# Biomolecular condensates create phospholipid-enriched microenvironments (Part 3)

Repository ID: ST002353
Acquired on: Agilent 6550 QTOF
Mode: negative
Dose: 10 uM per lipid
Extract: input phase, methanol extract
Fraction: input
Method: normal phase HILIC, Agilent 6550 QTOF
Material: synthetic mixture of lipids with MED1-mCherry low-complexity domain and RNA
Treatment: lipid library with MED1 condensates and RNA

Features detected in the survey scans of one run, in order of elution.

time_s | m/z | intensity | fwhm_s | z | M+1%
1067 | 359.032 | 7.8e3 | 110 | - | -
1067 | 207.139 | 6.8e3 | 7 | - | -
1067 | 522.897 | 5.9e3 | 7 | - | -
1068 | 522.951 | 9.6e3 | 64 | - | -
1068 | 190.999 | 8.8e3 | 113 | - | -
1069 | 388.031 | 2.0e4 | 65 | - | -
1070 | 336.050 | 2.2e4 | 133 | - | -
1070 | 336.964 | 1.8e4 | 112 | - | -
1071 | 152.007 | 7.6e3 | 14 | - | -
1071 | 140.210 | 6.0e3 | 12 | - | -
1072 | 181.009 | 2.1e4 | 101 | - | -
1072 | 277.028 | 1.0e4 | 84 | - | -
1072 | 373.009 | 9.9e3 | 97 | - | -
1072 | 268.979 | 9.7e3 | 94 | - | -
1073 | 176.984 | 3.6e4 | 133 | - | -
1073 | 340.994 | 2.2e4 | 106 | - | -
1073 | 258.991 | 1.1e4 | 108 | - | -
1073 | 440.034 | 8.8e3 | 101 | - | -
1075 | 113.022 | 3.5e4 | 117 | - | -
1075 | 199.171 | 6.8e3 | 9 | - | -
1076 | 440.948 | 1.4e4 | 75 | - | -
1077 | 358.946 | 2.1e4 | 92 | - | -
1081 | 142.995 | 8.1e3 | 8 | - | -
1084 | 195.025 | 1.3e4 | 90 | - | -
1084 | 418.967 | 9.4e3 | 95 | - | -
1088 | 157.124 | 9.2e3 | 115 | - | -
1089 | 171.139 | 7.7e3 | 55 | - | -
1093 | 61.018 | 1.7e4 | 130 | - | -
1095 | 182.980 | 5.9e3 | 10 | - | -
1096 | 337.235 | 6.0e3 | 6 | - | -
1096 | 194.940 | 5.3e3 | 13 | - | -
1097 | 199.170 | 7.9e3 | 37 | - | -
1099 | 337.051 | 5.2e3 | 12 | - | -
1101 | 418.912 | 1.0e4 | 101 | - | -
1103 | 194.989 | 1.7e4 | 129 | - | -
1103 | 101.061 | 1.1e4 | 119 | - | -
1103 | 193.087 | 8.2e3 | 113 | - | -
1105 | 73.029 | 5.6e3 | 8 | - | -
1106 | 194.940 | 5.0e3 | 19 | - | -
1107 | 142.996 | 8.9e3 | 37 | - | -
